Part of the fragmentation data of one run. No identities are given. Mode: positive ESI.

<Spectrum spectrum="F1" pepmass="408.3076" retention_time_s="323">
<mz_values>81.0141 113.0018 136.0734 137.0626 150.0862 164.0988 178.1293 191.1406 192.1397 194.1222 225.1879 231.1756 236.1649 250.1765 251.1927 253.1635 265.1781 266.1725 295.0095 362.2985 406.2962 408.3129</mz_values>
<intensity_values>15 9 7 8 10 7 7 8 10 9 12 7 40 100 12 8 7 26 9 25 21 15</intensity_values>
</Spectrum>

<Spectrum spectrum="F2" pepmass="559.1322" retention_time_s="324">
<mz_values>223.0611 224.0714 266.1692 285.0121 288.0102 299.1062 301.8617 305.2500 311.1543 317.0764 356.0709 357.0566 357.0738 371.1010 372.1077 373.1026 374.0992 448.1109 522.1351 523.2004 556.4047 559.1278</mz_values>
<intensity_values>7 5 3 4 3 4 3 3 3 3 3 5 6 4 4 12 5 5 3 3 3 100</intensity_values>
</Spectrum>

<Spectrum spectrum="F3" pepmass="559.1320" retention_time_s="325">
<mz_values>223.0631 224.0629 225.0546 268.9978 285.0253 297.0794 299.0750 300.0686 301.0614 343.0500 356.0689 357.0664 358.0648 371.1021 372.1027 373.0945 374.1009 375.1077 376.0805 377.4485 511.7547 559.1305</mz_values>
<intensity_values>10 4 3 2 3 2 8 2 3 2 6 9 3 8 8 11 13 3 3 2 2 100</intensity_values>
</Spectrum>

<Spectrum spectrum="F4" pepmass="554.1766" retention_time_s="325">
<mz_values>207.0344 223.0625 224.0592 225.0453 226.0475 227.0314 266.9940 281.0536 285.0098 297.0853 298.0789 299.0600 303.0191 355.0704 356.0713 357.0683 371.1028 372.1001 373.0943 374.1078 445.1245 551.6351</mz_values>
<intensity_values>9 96 16 27 9 11 11 26 28 15 7 45 7 92 28 18 100 28 31 11 8 21</intensity_values>
</Spectrum>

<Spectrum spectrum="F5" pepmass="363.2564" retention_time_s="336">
<mz_values>97.0972 149.0245 162.9031 167.0329 184.8819 214.0526 247.0897 247.1310 273.1147 275.1205 314.7698 319.0844 361.1931 361.2260</mz_values>
<intensity_values>59 100 59 41 56 78 44 59 68 44 39 61 61 39</intensity_values>
</Spectrum>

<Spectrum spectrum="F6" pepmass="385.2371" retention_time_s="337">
<mz_values>135.1169 191.1742 197.0798 199.9679 217.0180 218.0119 235.9060 237.1089 251.1037 255.1268 280.9185 299.1316 338.3391 339.3423 340.8332 348.0778 376.7790 383.2021 383.2560 383.3159 385.2369</mz_values>
<intensity_values>6 10 6 6 5 5 10 9 9 7 8 6 6 7 6 7 7 10 5 6 100</intensity_values>
</Spectrum>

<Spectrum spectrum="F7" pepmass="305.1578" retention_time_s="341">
<mz_values>205.1602 219.8642 234.8888 236.8835 245.8743 252.9023 254.9046 270.9126 280.9029 284.2003 305.1578</mz_values>
<intensity_values>10 7 10 7 7 7 6 14 18 13 100</intensity_values>
</Spectrum>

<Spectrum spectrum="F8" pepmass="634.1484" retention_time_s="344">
<mz_values>140.9063 225.0607 226.0397 227.0349 287.0043 299.0653 300.0623 301.0483 322.8868 355.0763 356.0681 357.0697 358.0634 361.0424 362.0280 371.1013 372.1064 373.1056 374.0973 375.1001 448.1180 634.1517</mz_values>
<intensity_values>5 10 9 6 9 12 11 9 6 20 21 39 17 6 9 12 17 48 33 20 7 100</intensity_values>
</Spectrum>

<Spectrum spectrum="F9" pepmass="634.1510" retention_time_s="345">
<mz_values>188.9197 223.0615 223.0789 224.0656 268.9939 282.0631 287.0031 297.0662 298.0835 300.0677 355.0702 357.0708 358.0723 359.0713 362.0233 372.1057 373.0988 374.1030 375.0797 375.1119 447.1180 634.1505</mz_values>
<intensity_values>6 9 9 11 8 7 7 6 6 7 12 11 7 18 6 6 25 24 7 6 7 100</intensity_values>
</Spectrum>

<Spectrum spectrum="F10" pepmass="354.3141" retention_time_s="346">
<mz_values>75.0172 76.9994 79.0105 93.0334 97.0964 99.0876 113.0762 131.0836 135.0828 147.0831 150.0683 163.1146 180.8824 206.9446 268.0572 313.2990 314.2893 331.3053 332.3017 333.2799 339.3363 349.3183</mz_values>
<intensity_values>7 7 9 15 11 10 13 15 6 8 7 7 8 7 7 40 11 100 15 11 8 11</intensity_values>
</Spectrum>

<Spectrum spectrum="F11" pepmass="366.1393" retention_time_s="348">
<mz_values>83.0795 151.0955 198.0550 237.0378 276.9143 306.9915 316.3082 342.0102 364.1978 366.1426</mz_values>
<intensity_values>44 35 33 24 21 23 25 25 23 100</intensity_values>
</Spectrum>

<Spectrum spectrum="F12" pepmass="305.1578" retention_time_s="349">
<mz_values>174.0643 207.9669 222.1589 232.8732 236.9149 239.1007 262.8297 262.8936 263.8931 264.8766 280.8685 280.8994 298.9161 303.1293 305.1562</mz_values>
<intensity_values>7 5 7 7 6 5 5 5 6 5 7 20 8 8 100</intensity_values>
</Spectrum>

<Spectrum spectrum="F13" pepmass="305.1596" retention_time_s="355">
<mz_values>115.9596 156.8261 163.9010 202.0208 211.8949 221.0881 232.8823 246.8702 257.8943 259.8999 262.8896 265.8688 270.9024 280.9058 282.8969 298.9087 303.1890 305.1577</mz_values>
<intensity_values>5 4 5 7 7 5 4 6 4 5 9 8 5 21 9 9 5 100</intensity_values>
</Spectrum>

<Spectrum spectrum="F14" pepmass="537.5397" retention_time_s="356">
<mz_values>165.1073 177.1013 223.9755 248.1365 267.9260 281.2881 282.2791 283.2818 298.3518 299.3105 300.3310 318.7933 327.3810 370.9891 375.1430 381.8053 384.7114 453.7883 471.8006 479.8291 489.8070 537.5369</mz_values>
<intensity_values>5 7 5 5 6 18 100 10 7 28 6 5 5 8 8 6 6 9 9 6 8 65</intensity_values>
</Spectrum>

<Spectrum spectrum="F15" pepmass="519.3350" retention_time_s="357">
<mz_values>115.9573 164.8881 190.9010 199.0592 235.0512 236.0520 291.1170 297.1505 310.9019 337.1072 347.1824 348.1812 373.0836 403.2440 404.2465 459.3058 460.3145 461.3109 481.2775 501.2513 517.0601 517.3898</mz_values>
<intensity_values>9 9 12 12 23 8 8 9 9 9 100 17 9 48 38 96 26 18 13 10 9 10</intensity_values>
</Spectrum>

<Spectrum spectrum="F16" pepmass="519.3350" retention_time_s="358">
<mz_values>162.0969 190.8988 208.9159 235.0471 278.8181 291.1155 292.1095 298.0687 347.1805 348.1788 358.7942 403.2393 404.2410 455.7266 455.9467 459.3048 460.3072 460.7068 461.3141 481.2920 482.2935 519.3384</mz_values>
<intensity_values>6 13 7 9 6 16 7 8 54 13 6 83 11 6 6 100 39 9 9 6 11 6</intensity_values>
</Spectrum>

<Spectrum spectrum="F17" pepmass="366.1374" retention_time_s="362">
<mz_values>227.0297 255.8556 270.9245 278.8419 293.1573 305.1771 313.8112 321.1707 366.1364</mz_values>
<intensity_values>43 20 26 27 22 30 23 26 100</intensity_values>
</Spectrum>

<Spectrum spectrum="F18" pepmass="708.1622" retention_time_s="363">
<mz_values>223.0654 225.0510 227.0381 299.0625 300.0572 355.0684 356.0797 357.0646 358.0758 360.0380 361.0259 371.0961 372.1082 373.0979 374.0974 375.0967 430.1026 431.0881 432.0918 433.0616 446.1190 447.1187</mz_values>
<intensity_values>62 30 49 100 54 62 31 55 35 24 46 27 28 50 70 36 29 74 47 33 34 31</intensity_values>
</Spectrum>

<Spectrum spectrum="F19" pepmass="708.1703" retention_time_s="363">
<mz_values>190.9018 223.0611 224.0673 225.0538 226.0468 297.0836 300.0659 355.0682 356.0700 357.0699 358.0689 372.0951 373.1023 374.1068 375.0950 377.1029 430.0882 431.0909 446.1213 447.1241 448.1316 708.1701</mz_values>
<intensity_values>6 9 6 12 7 10 12 12 18 20 10 9 21 11 12 6 7 6 6 11 7 100</intensity_values>
</Spectrum>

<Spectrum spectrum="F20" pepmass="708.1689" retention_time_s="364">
<mz_values>151.0507 224.0624 224.0788 225.0373 226.0666 228.0578 287.0129 299.0589 302.0617 343.0195 358.0659 359.0648 360.0222 371.0940 372.1075 373.0977 374.1076 375.0916 432.0903 448.1122 670.1884 708.1732</mz_values>
<intensity_values>9 7 8 8 8 7 10 11 11 14 10 10 19 9 17 19 16 13 9 16 9 100</intensity_values>
</Spectrum>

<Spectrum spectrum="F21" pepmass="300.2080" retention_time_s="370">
<mz_values>105.0267 152.9410 176.1195 195.1405 207.0160 255.1719 260.2113 282.1356 283.1689 285.0793 298.2789</mz_values>
<intensity_values>33 34 30 24 29 23 23 36 100 39 24</intensity_values>
</Spectrum>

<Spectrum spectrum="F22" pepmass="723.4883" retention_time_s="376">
<mz_values>190.9012 213.1584 290.8315 397.1833 403.3383 481.8185 495.2702 551.3293 552.3350 607.3260 607.3893 607.4280 608.3957 631.3159 660.2654 663.4509 664.4487 665.5151 666.4839 685.4297 686.4374 720.5294</mz_values>
<intensity_values>12 8 7 6 9 7 19 12 15 9 28 16 22 6 7 100 28 9 9 12 8 6</intensity_values>
</Spectrum>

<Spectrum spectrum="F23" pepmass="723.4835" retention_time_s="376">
<mz_values>81.0279 383.1307 383.1606 420.2792 439.1909 495.2704 496.3202 551.3320 553.1092 553.3205 575.0110 575.7249 607.3902 608.3939 622.4238 636.0071 663.4520 664.4556 665.4322 665.4731 685.4372 686.4376</mz_values>
<intensity_values>7 7 7 6 8 16 8 36 8 8 6 6 37 18 7 6 100 42 18 15 24 14</intensity_values>
</Spectrum>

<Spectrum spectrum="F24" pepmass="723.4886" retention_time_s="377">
<mz_values>95.0808 137.0955 348.8675 383.1452 438.6814 495.2697 496.2704 497.2754 551.3351 552.3328 553.7443 607.3940 608.3981 609.4080 660.7983 663.4543 664.3401 664.4580 664.5651 665.4572 685.4380 686.4348</mz_values>
<intensity_values>3 3 3 7 3 16 9 5 20 13 3 28 19 3 3 100 4 54 3 7 14 7</intensity_values>
</Spectrum>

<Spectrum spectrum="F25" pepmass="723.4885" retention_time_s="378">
<mz_values>383.1428 439.2025 440.2113 495.2662 496.2662 497.2837 551.3281 552.3328 553.3276 607.3907 608.3954 609.4106 663.4554 664.3575 664.4581 665.4707 666.4646 685.4342 686.4353</mz_values>
<intensity_values>3 13 5 18 11 3 17 13 2 21 13 4 100 3 65 14 3 16 5</intensity_values>
</Spectrum>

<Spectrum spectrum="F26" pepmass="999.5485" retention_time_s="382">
<mz_values>136.0412 235.1103 257.9754 335.1805 337.1057 337.6841 338.1065 339.1127 341.1516 371.1118 373.1069 403.1708 511.1418 515.2046 577.1111 601.1022 653.6190 685.4340 738.1739 792.2343 986.0361 997.0742</mz_values>
<intensity_values>4 4 5 4 100 6 23 7 6 6 5 4 7 5 6 5 4 26 6 5 5 5</intensity_values>
</Spectrum>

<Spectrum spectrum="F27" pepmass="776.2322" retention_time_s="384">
<mz_values>114.0622 223.0629 225.0406 285.0050 297.0820 299.0602 300.0653 355.0678 356.0728 357.0694 359.0295 360.0353 371.1021 372.1023 373.0989 429.0887 430.0921 445.1230 446.1181 447.1158 503.1082 776.2292</mz_values>
<intensity_values>13 43 12 15 33 24 16 68 29 14 25 18 100 47 24 30 11 58 27 14 26 14</intensity_values>
</Spectrum>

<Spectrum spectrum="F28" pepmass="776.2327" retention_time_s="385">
<mz_values>167.0529 223.0624 224.0639 266.9991 281.0528 285.0110 297.0820 299.0631 355.0701 356.0680 357.0693 359.0293 371.1005 372.1033 373.1002 429.0865 430.0890 445.1226 446.1221 447.1216 503.1101 504.1039</mz_values>
<intensity_values>10 26 9 9 12 14 21 23 57 18 12 13 100 35 27 26 11 46 22 17 19 11</intensity_values>
</Spectrum>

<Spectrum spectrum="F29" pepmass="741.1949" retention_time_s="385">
<mz_values>147.0610 167.0509 207.0325 225.0422 239.0967 240.0896 281.0528 285.0108 299.0626 300.0681 355.0709 357.0612 359.0240 360.0407 415.0415 416.0399 429.0884 430.0868 431.0863 503.1109 504.1125 507.1192</mz_values>
<intensity_values>14 17 13 22 13 10 24 8 100 31 20 10 29 8 21 8 35 17 9 50 27 8</intensity_values>
</Spectrum>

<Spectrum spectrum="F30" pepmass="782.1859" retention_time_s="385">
<mz_values>223.0646 226.0404 285.0109 299.0629 301.0591 355.0692 356.0765 357.0693 359.0591 361.0268 371.1056 372.1013 373.1016 374.1017 429.0936 430.0941 431.0888 445.1297 446.1145 447.1194 448.1240 782.1879</mz_values>
<intensity_values>33 40 33 81 42 62 62 79 28 40 100 64 94 55 42 33 70 40 45 54 44 81</intensity_values>
</Spectrum>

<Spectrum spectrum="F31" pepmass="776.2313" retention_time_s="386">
<mz_values>223.0622 225.0404 285.0065 297.0829 298.0828 299.0617 300.0606 355.0709 356.0696 357.0698 359.0282 371.1022 372.1011 373.1000 429.0908 430.0934 431.0860 445.1204 446.1216 447.1202 503.1079 776.2363</mz_values>
<intensity_values>15 6 11 14 9 16 13 64 20 8 13 100 33 21 20 9 8 37 25 6 13 8</intensity_values>
</Spectrum>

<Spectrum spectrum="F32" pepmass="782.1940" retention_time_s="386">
<mz_values>223.0607 225.0573 285.0028 297.0725 299.0620 301.0639 337.1028 355.0703 356.0705 357.0673 358.0912 361.0341 371.0995 372.0794 373.1036 445.1220 446.1187 447.1172 448.1252 525.1912 779.2281 782.1890</mz_values>
<intensity_values>34 16 16 13 17 18 22 33 20 48 15 18 56 15 50 33 16 36 19 15 18 100</intensity_values>
</Spectrum>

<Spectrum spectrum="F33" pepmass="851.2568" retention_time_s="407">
<mz_values>223.0625 225.0378 281.0476 285.0132 297.0850 299.0672 300.0542 341.0177 355.0701 356.0712 357.0626 358.0651 359.0233 371.1018 372.1074 373.0945 429.0838 430.0916 431.0938 445.1259 446.1142 816.2044</mz_values>
<intensity_values>20 12 12 24 19 13 10 22 64 14 13 9 15 100 22 22 23 9 12 63 14 12</intensity_values>
</Spectrum>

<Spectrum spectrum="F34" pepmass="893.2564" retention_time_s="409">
<mz_values>223.0665 281.0508 285.0077 297.0819 299.0656 300.0670 341.0196 355.0700 356.0682 357.0840 359.0242 371.0995 372.0992 373.0953 429.0892 430.0917 431.0881 445.1198 447.1142 503.1062 520.1375 577.1288</mz_values>
<intensity_values>9 11 10 13 16 10 10 100 30 12 22 43 20 19 23 19 11 28 11 10 9 17</intensity_values>
</Spectrum>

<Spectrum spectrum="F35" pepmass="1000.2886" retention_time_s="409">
<mz_values>149.0389 225.0381 281.0483 285.0122 297.0949 298.0794 299.0554 355.0719 356.0720 357.0632 359.0257 360.0218 371.1001 372.1058 373.0990 415.0394 429.0903 445.1145 446.1281 447.1092 503.1116 505.1133</mz_values>
<intensity_values>14 14 22 18 13 13 39 73 26 14 36 17 100 34 27 15 35 52 26 15 14 15</intensity_values>
</Spectrum>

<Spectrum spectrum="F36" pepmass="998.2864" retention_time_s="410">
<mz_values>149.0400 251.0411 281.0498 285.0097 299.0638 300.0642 341.0081 355.0709 356.0743 357.0697 359.0365 371.1009 372.0910 429.0820 445.1208 446.1321 447.1199 503.1142 519.1334 520.1362 964.2567 998.2877</mz_values>
<intensity_values>17 13 16 23 44 14 19 100 31 37 27 90 21 58 46 15 17 27 24 13 13 14</intensity_values>
</Spectrum>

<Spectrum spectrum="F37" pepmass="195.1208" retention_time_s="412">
<mz_values>89.0366 89.0556 93.9541 107.0634 109.9703 133.0828 136.0839 150.0557 151.9435 152.9316 154.0996 154.9160 154.9309 155.0839 167.0753 170.9457 172.9442 177.0987 179.0831 188.9531 190.9520 195.1212</mz_values>
<intensity_values>12 47 5 12 7 46 9 13 10 42 11 13 26 7 7 15 14 7 7 7 18 100</intensity_values>
</Spectrum>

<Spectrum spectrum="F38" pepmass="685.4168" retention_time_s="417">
<mz_values>156.9921 173.0770 197.2242 255.1136 278.8578 321.0555 334.2854 401.1433 404.8767 457.1932 503.9808 513.2526 514.2570 515.2639 553.3367 569.3290 570.3189 582.9865 625.3830 626.3837 627.3840 647.3633</mz_values>
<intensity_values>7 9 6 10 6 8 6 7 7 7 9 21 21 17 6 37 17 7 100 56 8 15</intensity_values>
</Spectrum>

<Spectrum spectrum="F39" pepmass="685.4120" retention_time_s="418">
<mz_values>115.9629 161.9706 300.0395 312.0771 328.0544 335.0896 337.1016 404.8826 429.2113 457.1894 458.1931 471.0834 489.2419 513.2512 514.2575 569.3167 571.3495 625.3812 626.3681 647.3629 648.3290 681.2629</mz_values>
<intensity_values>6 8 7 7 5 6 6 5 6 18 8 8 10 31 22 42 8 100 27 10 8 6</intensity_values>
</Spectrum>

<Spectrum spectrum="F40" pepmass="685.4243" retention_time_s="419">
<mz_values>83.0149 147.0474 173.0774 195.1382 269.1358 307.1510 371.1148 401.1249 457.2469 513.2550 514.2579 515.2715 569.3118 570.3402 601.3680 625.3817 626.3823 627.3911 629.6779 630.9806 647.3582 683.4244</mz_values>
<intensity_values>6 6 7 6 6 6 6 6 9 29 17 8 17 16 6 100 31 13 6 7 8 7</intensity_values>
</Spectrum>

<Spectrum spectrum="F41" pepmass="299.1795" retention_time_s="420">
<mz_values>134.0822 135.1005 137.0473 149.0863 169.9594 173.0749 177.1133 179.9779 195.1194 205.2060 233.0718 239.1467 239.2096 240.1580 250.8758 253.0361 257.0783 277.9106 280.0934 283.1745 297.1355 299.1838</mz_values>
<intensity_values>5 5 5 6 5 5 14 10 8 7 10 15 5 8 5 6 5 5 6 52 7 100</intensity_values>
</Spectrum>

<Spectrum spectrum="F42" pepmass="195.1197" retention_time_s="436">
<mz_values>89.0554 111.9225 133.0749 134.9691 139.1060 151.0950 152.9328 154.9315 170.9052 170.9434 172.9414 188.9522 189.9548 190.9601 195.1212</mz_values>
<intensity_values>57 6 24 10 7 8 32 24 9 31 15 7 5 5 100</intensity_values>
</Spectrum>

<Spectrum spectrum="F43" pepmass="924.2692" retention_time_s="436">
<mz_values>223.0591 239.0964 281.0481 285.0070 297.0833 299.0702 341.0324 355.0665 356.0633 359.0332 371.1031 371.1556 372.1016 373.0961 429.0879 431.0986 445.1201 446.1218 521.1236 532.1058 679.9427 890.2338</mz_values>
<intensity_values>19 12 35 17 19 27 16 58 24 27 100 19 21 21 70 16 33 17 15 11 12 18</intensity_values>
</Spectrum>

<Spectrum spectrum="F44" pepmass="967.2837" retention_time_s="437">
<mz_values>221.0822 223.0605 225.0444 239.1014 297.0807 299.0612 300.0613 355.0705 356.0755 359.0271 371.0704 371.1027 372.1084 373.0925 429.0871 430.0907 431.0833 445.1177 446.1226 505.1053 519.1431 889.2139</mz_values>
<intensity_values>24 18 20 20 17 27 15 76 26 29 11 100 47 29 77 19 17 44 26 20 13 16</intensity_values>
</Spectrum>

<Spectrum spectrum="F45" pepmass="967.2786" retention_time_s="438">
<mz_values>167.0527 207.0378 223.0601 239.0968 299.0581 341.0094 355.0699 356.0731 357.0719 359.0324 371.1011 372.1028 373.0887 429.0895 430.0950 431.0866 445.1180 446.1230 447.1115 653.1477 949.2623 951.2674</mz_values>
<intensity_values>14 15 24 35 19 17 93 37 21 45 100 54 25 86 25 56 44 31 14 17 19 14</intensity_values>
</Spectrum>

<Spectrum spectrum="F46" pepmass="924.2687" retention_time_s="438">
<mz_values>167.0540 281.0546 285.0107 297.0803 299.0650 355.0699 356.0664 359.0282 360.0294 371.1013 372.0998 373.0982 429.0906 430.0891 431.0913 445.1200 446.1209 447.1122 503.1086 519.1447 891.2225 924.2652</mz_values>
<intensity_values>9 15 11 31 27 84 23 15 10 100 43 30 37 18 11 51 27 16 8 8 8 18</intensity_values>
</Spectrum>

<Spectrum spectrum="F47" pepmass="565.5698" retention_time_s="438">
<mz_values>157.0725 214.9680 281.2939 282.2782 299.3057 300.3115 300.8146 309.3239 310.3118 311.3200 327.3379 329.3423 380.9252 387.8177 392.8683 403.2261 485.8175 499.0029 517.0325 522.7568 552.7235 565.5690</mz_values>
<intensity_values>6 6 27 58 20 14 6 8 61 19 34 6 6 6 6 7 7 6 6 6 6 100</intensity_values>
</Spectrum>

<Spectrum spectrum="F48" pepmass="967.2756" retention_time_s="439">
<mz_values>223.0626 225.0400 239.0951 281.0478 285.0144 297.0822 299.0600 341.0207 355.0695 356.0658 357.0736 359.0279 371.0988 372.1023 373.0982 429.0880 431.0797 445.1196 446.1259 503.1090 651.1574 889.3018</mz_values>
<intensity_values>23 15 26 19 27 23 49 16 36 21 48 25 100 32 30 84 20 36 49 35 16 16</intensity_values>
</Spectrum>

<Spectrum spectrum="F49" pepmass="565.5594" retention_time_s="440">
<mz_values>123.0445 174.0064 177.0516 191.0960 209.1219 213.0029 216.1025 233.0673 234.8960 281.2913 282.2786 283.2834 299.3060 307.1325 309.3263 310.3111 311.3150 327.3415 328.3445 328.3717 435.1035 493.6677</mz_values>
<intensity_values>5 4 8 5 4 4 4 4 4 18 84 22 34 5 19 100 26 22 7 6 4 4</intensity_values>
</Spectrum>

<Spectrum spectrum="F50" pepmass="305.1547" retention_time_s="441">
<mz_values>191.8882 208.8632 208.9152 209.8992 211.8779 211.8987 213.8488 217.1210 234.8961 252.9034 254.8986 262.8907 263.8929 264.8881 275.9202 280.8986 281.9012 282.8994 298.9144 300.8877 303.1402 305.1566</mz_values>
<intensity_values>3 3 3 4 3 3 3 3 12 15 3 8 3 3 6 26 12 12 11 3 4 100</intensity_values>
</Spectrum>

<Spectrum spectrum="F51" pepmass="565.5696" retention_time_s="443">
<mz_values>181.0514 209.1196 237.1133 281.2928 282.0668 282.2170 282.2798 283.2822 284.2819 293.1713 299.3094 309.3254 310.3110 311.3160 312.3204 327.3365 328.3441 330.8560 533.9198 547.5715 563.4802 565.5687</mz_values>
<intensity_values>2 5 7 6 1 1 38 7 2 2 10 9 36 9 2 11 2 2 1 2 3 100</intensity_values>
</Spectrum>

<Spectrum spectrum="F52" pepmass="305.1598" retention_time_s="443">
<mz_values>116.9601 144.9538 175.9929 187.8898 193.9056 207.8774 209.8722 210.9127 211.8952 220.8833 234.8948 246.8908 251.9117 252.8842 254.8940 256.9042 262.9032 280.8986 282.8953 298.9107 300.9063 303.1507</mz_values>
<intensity_values>21 22 21 29 40 30 22 22 25 26 57 42 23 50 46 23 70 100 36 73 38 24</intensity_values>
</Spectrum>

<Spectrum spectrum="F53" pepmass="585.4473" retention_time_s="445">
<mz_values>217.9773 232.0689 245.9411 247.0097 249.0078 252.8318 254.9205 294.1203 302.8040 312.9930 318.7719 337.1100 342.1682 379.1796 395.7258 407.2927 437.1006 490.0913 518.7381 528.9995 558.0286 585.4498</mz_values>
<intensity_values>16 20 14 13 10 10 10 18 12 10 12 17 12 13 10 10 10 15 15 11 31 100</intensity_values>
</Spectrum>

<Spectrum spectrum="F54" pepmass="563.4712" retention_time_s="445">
<mz_values>153.0517 181.0482 209.1168 210.1172 221.1329 232.0021 237.1075 238.1086 281.2914 282.2780 283.2835 293.1696 294.1833 299.3036 309.3302 310.3096 311.3111 327.3357 507.4069 508.4095 561.3917 563.4695</mz_values>
<intensity_values>5 5 28 8 6 5 13 13 21 94 19 7 5 16 6 100 13 16 15 9 5 33</intensity_values>
</Spectrum>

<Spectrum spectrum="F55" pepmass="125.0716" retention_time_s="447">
<mz_values>84.0384 96.0777 115.9612 116.9669</mz_values>
<intensity_values>35 14 100 69</intensity_values>
</Spectrum>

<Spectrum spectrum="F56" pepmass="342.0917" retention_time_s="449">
<mz_values>148.0824 163.0664 196.0378 211.0351 238.0463 266.0356 281.0639 282.0674 295.0393 298.0551 309.0591 310.0627 312.0518 312.8898 313.0483 313.0822 319.8716 326.0614 327.0721 329.0723 340.1310 342.0906</mz_values>
<intensity_values>3 5 4 5 6 19 7 3 3 3 8 4 5 3 7 4 3 19 25 4 3 100</intensity_values>
</Spectrum>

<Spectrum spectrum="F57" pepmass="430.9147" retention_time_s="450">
<mz_values>90.9710 148.0612 158.9598 160.9662 206.0856 226.9523 227.9517 244.9393 247.0993 286.0435 294.9476 316.1158 362.9406 383.8356 387.9497 428.2100 428.2410</mz_values>
<intensity_values>14 2 30 4 2 100 13 3 3 5 3 3 3 3 2 3 3</intensity_values>
</Spectrum>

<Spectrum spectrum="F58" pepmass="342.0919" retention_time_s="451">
<mz_values>223.0788 228.0221 238.0457 238.0986 244.0531 266.0408 278.0938 280.0495 281.0580 282.0597 285.1209 294.0396 296.1031 308.0443 309.0538 310.0575 312.0350 313.0445 326.0605 327.0643 328.0686 342.0909</mz_values>
<intensity_values>2 2 3 2 2 11 4 2 4 3 3 2 4 2 14 3 4 5 15 11 7 100</intensity_values>
</Spectrum>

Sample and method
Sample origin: Homo sapiens
MS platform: maXis
Study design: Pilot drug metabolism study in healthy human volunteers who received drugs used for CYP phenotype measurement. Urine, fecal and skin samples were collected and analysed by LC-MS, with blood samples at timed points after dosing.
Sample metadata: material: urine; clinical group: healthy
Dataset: DrugMetabolism
Tags: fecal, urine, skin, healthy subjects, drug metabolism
